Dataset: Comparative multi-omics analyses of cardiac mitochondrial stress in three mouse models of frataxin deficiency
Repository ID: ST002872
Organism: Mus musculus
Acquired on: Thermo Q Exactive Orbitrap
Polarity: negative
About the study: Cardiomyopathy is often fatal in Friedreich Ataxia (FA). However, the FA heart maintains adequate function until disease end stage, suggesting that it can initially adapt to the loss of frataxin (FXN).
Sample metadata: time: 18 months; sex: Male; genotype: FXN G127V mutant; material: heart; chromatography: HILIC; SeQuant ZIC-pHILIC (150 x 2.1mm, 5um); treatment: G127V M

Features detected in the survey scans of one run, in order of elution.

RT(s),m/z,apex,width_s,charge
403,360.017,1.4e4,17,-
403,112.048,1.2e4,17,-
403,112.055,1.2e4,6,-
403,166.993,1.1e4,15,-
405,486.066,1.5e4,8,-
405,191.010,1.4e4,48,-
405,183.041,1.2e4,25,-
406,404.064,3.1e4,12,-
406,388.086,2.2e4,12,-
406,106.041,1.3e4,21,-
406,183.066,1.2e4,10,-
407,177.047,1.8e4,40,-
407,217.014,1.4e4,76,-
407,140.072,1.1e4,14,-
408,246.074,8.1e4,14,-
408,306.083,4.2e4,13,-
408,322.061,3.9e4,14,-
408,254.015,3.5e4,17,-
408,297.243,1.2e4,13,-
410,147.045,5.1e4,17,-
410,249.049,4.2e4,13,-
410,103.004,2.7e4,32,-
410,242.007,2.0e4,30,-
410,212.056,1.2e4,9,-
411,76.012,1.4e4,15,-
411,141.092,1.2e4,13,-
411,194.988,1.2e4,15,-
412,201.088,4.7e4,13,-
412,154.026,4.6e4,167,-
412,128.039,1.8e4,55,-
412,257.089,1.6e4,11,-
412,173.118,1.5e4,62,-
412,358.150,1.5e4,11,-
412,112.055,1.4e4,23,-
412,162.982,1.4e4,18,-
412,183.077,1.3e4,18,-
414,163.018,2.7e4,11,-
414,125.900,2.1e4,19,-
414,186.077,1.9e4,16,-
414,152.071,1.5e4,22,-
